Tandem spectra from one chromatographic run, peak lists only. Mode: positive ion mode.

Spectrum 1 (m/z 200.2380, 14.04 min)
High (above 50% of base peak)	200.2394
Mid (10-50%)	56.9625; 57.0690; 84.9588; 85.1005; 136.9302
Low (below 10%)	98.9344; 108.0895; 109.9729; 167.9625

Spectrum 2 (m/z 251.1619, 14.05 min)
High (above 50% of base peak)	84.9572; 202.8861; 251.1613
Mid (10-50%)	152.0678; 163.1476; 186.9710; 200.9562; 209.1548; 215.0111; 232.9606

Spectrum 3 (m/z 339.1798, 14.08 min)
High (above 50% of base peak)	339.1795
Mid (10-50%)	57.0716; 169.0189; 220.1008; 293.1789; 307.1851
Low (below 10%)	82.0753; 99.0454; 231.0149; 321.1733

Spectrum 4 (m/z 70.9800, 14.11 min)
High (above 50% of base peak)	71.0492
Mid (10-50%)	70.9812; 71.0872
Low (below 10%)	71.3502

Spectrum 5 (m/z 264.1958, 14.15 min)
High (above 50% of base peak)	264.1946
Low (below 10%)	231.8897; 231.9775; 232.0424; 232.8914; 232.9254; 233.0285; 238.1535; 246.1078; 247.9684

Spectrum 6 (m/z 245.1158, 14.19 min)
High (above 50% of base peak)	183.0160
Mid (10-50%)	152.9998; 173.1299; 180.9609; 199.0236

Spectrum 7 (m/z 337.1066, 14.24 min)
High (above 50% of base peak)	337.1063
Mid (10-50%)	193.1550; 198.9416; 261.9612; 305.1199; 305.2055
Low (below 10%)	209.0850; 243.0380; 254.8662; 286.8819

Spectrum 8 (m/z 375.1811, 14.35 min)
High (above 50% of base peak)	375.1802
Mid (10-50%)	58.0621; 73.0272; 73.0622; 80.9506; 95.0828; 166.0889; 211.1109; 288.8555; 343.2206

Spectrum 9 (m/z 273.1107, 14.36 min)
High (above 50% of base peak)	114.9710; 160.9728; 179.9657
Mid (10-50%)	61.0389; 84.9597; 94.0611; 109.1002; 165.0681; 208.8821; 273.1069

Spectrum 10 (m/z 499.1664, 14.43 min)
High (above 50% of base peak)	499.1674
Low (below 10%)	244.7894; 301.8428; 466.5706; 476.3303; 485.6633; 489.7790; 495.1467; 495.2340; 497.4018

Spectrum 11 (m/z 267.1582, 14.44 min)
High (above 50% of base peak)	175.1171; 235.1674; 247.9662; 267.1618
Mid (10-50%)	164.9207; 189.0236; 209.9190; 220.8825; 234.9120; 247.9983

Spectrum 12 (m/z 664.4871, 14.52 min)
High (above 50% of base peak)	664.4863
Low (below 10%)	147.1010; 491.2792; 564.7473; 579.1048; 604.8601; 608.4026; 632.1693; 633.0798; 654.2367

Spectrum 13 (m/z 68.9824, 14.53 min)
High (above 50% of base peak)	68.9838
Mid (10-50%)	69.0707

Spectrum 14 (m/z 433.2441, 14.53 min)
High (above 50% of base peak)	416.2137; 433.2434
Mid (10-50%)	199.1260
Low (below 10%)	120.0858; 281.1400; 282.1396; 356.0594; 388.1842; 398.2070; 415.2073

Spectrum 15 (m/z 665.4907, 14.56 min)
High (above 50% of base peak)	665.4937
Low (below 10%)	177.1148; 480.0766; 643.6777; 652.5683; 658.6395; 658.7089; 661.5859; 661.9718; 663.7554

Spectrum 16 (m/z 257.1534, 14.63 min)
High (above 50% of base peak)	121.0643; 211.0636; 226.1784; 238.9103

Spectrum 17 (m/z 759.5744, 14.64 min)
High (above 50% of base peak)	759.5721
Low (below 10%)	80.0555; 267.1760; 391.3697; 682.8001; 682.8634; 743.8480; 756.8842; 757.5782; 757.9530

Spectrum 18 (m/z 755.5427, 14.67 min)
High (above 50% of base peak)	755.5414
Low (below 10%)	331.0320; 714.5609; 742.2413; 752.1491; 753.0710; 753.4504; 753.5650; 753.7676; 753.8685

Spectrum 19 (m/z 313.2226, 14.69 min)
High (above 50% of base peak)	123.0794; 191.1446; 257.1514; 268.0033; 271.9125; 287.9302; 295.2281
Mid (10-50%)	245.1218; 277.2333; 280.9420

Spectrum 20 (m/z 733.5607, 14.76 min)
High (above 50% of base peak)	733.5592
Low (below 10%)	71.0752; 125.0033; 184.0741; 337.1870; 689.6672; 690.9770; 701.2004; 703.4052; 731.1375

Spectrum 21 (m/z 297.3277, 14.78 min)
High (above 50% of base peak)	297.3280
Mid (10-50%)	261.1531
Low (below 10%)	111.0447; 135.1183; 193.1992; 239.1640; 265.0108; 278.9771; 279.1632; 279.2319

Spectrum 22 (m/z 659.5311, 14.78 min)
High (above 50% of base peak)	659.5302
Mid (10-50%)	498.3901
Low (below 10%)	133.0859; 497.3802; 613.1421; 636.6263; 638.7081; 642.5054; 643.0335; 657.3705

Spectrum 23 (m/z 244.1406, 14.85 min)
High (above 50% of base peak)	244.1397
Mid (10-50%)	135.1143; 191.1813; 209.1905
Low (below 10%)	57.0685; 97.0606; 107.0844; 153.1291; 198.0881; 226.2136

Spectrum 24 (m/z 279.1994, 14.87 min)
High (above 50% of base peak)	279.1957
Low (below 10%)	51.0238; 183.1023; 197.0842; 215.0598; 215.1441; 247.0819; 247.1283; 247.1557; 261.1874

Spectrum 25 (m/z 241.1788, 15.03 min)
High (above 50% of base peak)	81.0313
Mid (10-50%)	110.0709; 153.0893
Low (below 10%)	82.0391; 89.0608; 95.0854

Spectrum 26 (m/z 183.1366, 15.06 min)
High (above 50% of base peak)	54.9849; 132.9052; 137.0242; 150.9687
Mid (10-50%)	71.0496; 84.9582; 108.9621; 133.0252; 151.0207; 165.0126

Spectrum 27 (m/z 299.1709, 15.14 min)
High (above 50% of base peak)	211.0878
Mid (10-50%)	183.0929; 210.0820; 253.1320

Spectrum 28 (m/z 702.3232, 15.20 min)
High (above 50% of base peak)	702.3250
Low (below 10%)	60.0810; 419.3971; 497.3847; 498.3903; 612.1893; 642.5176; 665.0020; 688.1859; 700.6754

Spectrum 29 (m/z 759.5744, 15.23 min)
High (above 50% of base peak)	759.5725
Low (below 10%)	184.0735; 266.9047; 601.3778; 653.6316; 756.4050; 757.3163; 757.4502; 757.7961; 757.8840

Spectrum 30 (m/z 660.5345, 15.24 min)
High (above 50% of base peak)	660.5349
Mid (10-50%)	499.3901
Low (below 10%)	127.1115; 413.2626; 498.3910; 592.3529; 629.2713; 643.5020; 657.0574; 658.9250

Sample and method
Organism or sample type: Mus musculus
Acquired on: 6545 Q-TOF LC/MS
Study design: Bronchoalveolar lavage fluid from mice with or without induced acute respiratory distress syndrome (ARDS) was profiled by untargeted metabolomics. ARDS mice were treated with engineered extracellular vesicles carrying IL10 or IL4, compared with LPS-only and sham groups and healthy controls.
Extract: chloroform-methanol-water (1:3:1)
Material: bronchoalveolar lavage fluid
Health: ARDS model
Treatment: LPS-induced ARDS, no EV
Latitude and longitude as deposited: 40.00 N, 83.02 W
Project: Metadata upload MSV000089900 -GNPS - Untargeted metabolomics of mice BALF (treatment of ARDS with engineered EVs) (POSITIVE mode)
